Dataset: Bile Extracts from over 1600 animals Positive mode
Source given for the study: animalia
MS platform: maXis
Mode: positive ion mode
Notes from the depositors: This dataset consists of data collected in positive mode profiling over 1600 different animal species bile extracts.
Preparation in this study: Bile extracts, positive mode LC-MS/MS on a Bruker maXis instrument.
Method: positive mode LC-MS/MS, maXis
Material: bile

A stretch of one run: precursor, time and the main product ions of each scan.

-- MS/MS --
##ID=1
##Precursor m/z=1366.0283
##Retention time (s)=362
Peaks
395.292   5.7%,
397.309   32.2%,
398.310   7.9%,
411.324   11.5%,
413.303   16.5%,
414.308   4.7%,
415.319   100.0%,
416.321   27.1%,
417.327   5.1%,
427.320   11.0%,
429.334   54.9%,
430.337   15.3%,
468.366   34.0%,
469.369   8.3%,
897.681   5.2%,
901.679   9.8%,
902.686   6.8%,
913.674   4.3%,
915.694   13.3%,
916.697   8.4%

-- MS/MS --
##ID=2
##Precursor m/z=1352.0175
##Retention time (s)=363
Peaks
395.291   4.8%,
397.308   30.9%,
398.312   10.3%,
413.302   13.7%,
414.304   5.2%,
415.319   100.0%,
416.323   28.7%,
417.328   4.9%,
883.670   4.4%,
901.675   10.6%,
902.684   6.4%

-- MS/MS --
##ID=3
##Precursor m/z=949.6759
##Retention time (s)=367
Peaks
397.308   7.6%,
398.313   5.6%,
415.319   6.1%,
416.321   4.2%,
423.324   24.9%,
424.327   7.1%,
441.333   13.9%,
442.338   4.2%,
471.308   11.2%,
473.321   100.0%,
474.327   28.4%,
475.330   5.5%,
499.338   95.5%,
500.342   31.3%,
501.348   12.7%

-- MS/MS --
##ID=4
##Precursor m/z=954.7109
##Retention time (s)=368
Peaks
253.195   9.2%,
255.209   13.7%,
271.206   4.5%,
273.219   8.8%,
377.323   4.9%,
397.305   7.6%,
405.315   8.8%,
415.315   5.9%,
423.323   100.0%,
424.328   35.1%,
425.336   14.8%,
441.335   58.9%,
442.337   19.4%,
443.344   7.9%,
473.321   43.8%,
474.327   35.6%,
475.330   11.5%,
499.340   28.8%,
500.342   32.4%,
501.346   21.9%,
502.352   9.1%

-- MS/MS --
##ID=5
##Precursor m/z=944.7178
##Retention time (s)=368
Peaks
253.196   6.4%,
255.210   9.4%,
273.223   5.4%,
397.309   59.9%,
398.312   17.0%,
411.325   15.5%,
412.325   5.0%,
413.306   7.9%,
415.319   76.6%,
416.322   19.8%,
423.325   71.2%,
424.327   21.3%,
425.335   9.8%,
429.333   8.3%,
441.335   62.4%,
442.337   18.2%,
443.344   7.9%,
459.347   5.6%,
468.367   30.3%,
469.365   10.3%,
471.306   25.0%,
472.310   5.3%,
473.322   55.1%,
494.382   22.9%,
495.314   9.6%,
495.384   7.0%,
499.337   100.0%,
500.340   10.6%

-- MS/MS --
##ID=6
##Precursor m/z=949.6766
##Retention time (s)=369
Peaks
397.308   6.9%,
415.318   7.4%,
416.322   4.6%,
423.324   18.2%,
425.338   5.0%,
441.334   10.7%,
443.350   5.7%,
471.307   10.0%,
473.322   90.0%,
474.326   23.9%,
499.338   100.0%,
500.341   32.3%,
501.352   31.3%,
502.358   7.9%

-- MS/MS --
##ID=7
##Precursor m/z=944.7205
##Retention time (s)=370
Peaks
255.212   12.9%,
273.221   9.5%,
397.309   85.1%,
398.313   22.5%,
411.323   22.4%,
413.304   17.2%,
415.318   100.0%,
416.325   24.4%,
423.325   49.6%,
424.325   16.8%,
425.339   98.5%,
426.344   27.7%,
429.332   15.5%,
441.336   48.2%,
442.338   18.8%,
443.349   98.3%,
444.355   24.8%,
468.366   50.3%,
469.337   14.1%,
469.366   13.0%,
471.308   23.3%,
473.322   46.3%,
494.384   13.7%,
496.400   37.3%,
497.405   10.9%,
499.337   85.0%,
500.340   11.4%,
501.350   16.3%

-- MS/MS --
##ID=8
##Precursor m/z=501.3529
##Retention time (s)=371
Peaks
425.338   0.9%,
426.337   0.7%,
499.339   17.6%,
501.353   100.0%

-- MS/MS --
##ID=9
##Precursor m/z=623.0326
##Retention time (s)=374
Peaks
248.979   4.4%,
267.937   4.5%,
287.948   5.6%,
289.939   7.4%,
290.926   4.9%,
311.949   4.9%,
331.954   11.5%,
351.959   7.7%,
353.956   4.5%,
354.935   4.2%,
373.965   5.8%,
393.965   20.8%,
395.966   4.1%,
413.975   11.9%,
415.972   10.4%,
455.986   19.8%,
456.982   4.1%,
457.982   6.8%,
475.999   21.4%,
477.989   35.6%,
540.006   100.0%,
541.012   10.9%,
558.016   27.2%,
559.033   4.3%,
620.402   5.3%,
623.033   99.8%

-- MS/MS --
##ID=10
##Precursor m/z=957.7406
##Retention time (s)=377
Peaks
407.326   4.1%,
423.324   4.9%,
425.339   97.5%,
426.343   31.8%,
427.342   4.7%,
443.350   100.0%,
444.354   30.3%,
445.357   4.3%,
473.322   13.5%,
474.327   7.2%,
501.355   4.5%,
502.359   7.5%,
503.359   5.1%

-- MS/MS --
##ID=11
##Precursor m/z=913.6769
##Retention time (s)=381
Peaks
95.089   6.1%,
155.108   75.8%,
156.112   6.1%,
253.194   14.4%,
255.210   8.1%,
271.205   22.3%,
272.207   4.1%,
377.282   7.2%,
395.293   15.6%,
397.308   59.6%,
398.312   13.6%,
409.309   100.0%,
410.311   29.0%,
411.314   7.2%,
413.301   12.3%,
415.319   38.1%,
416.325   7.9%,
427.318   57.0%,
428.321   21.0%,
429.329   5.2%,
445.335   5.2%,
468.366   5.0%

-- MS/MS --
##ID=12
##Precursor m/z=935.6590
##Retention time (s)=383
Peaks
397.308   13.8%,
398.312   6.8%,
415.318   11.5%,
416.323   6.5%,
471.309   13.9%,
473.321   68.3%,
474.322   19.3%,
485.320   100.0%,
486.325   34.6%,
487.333   9.6%,
489.301   4.9%
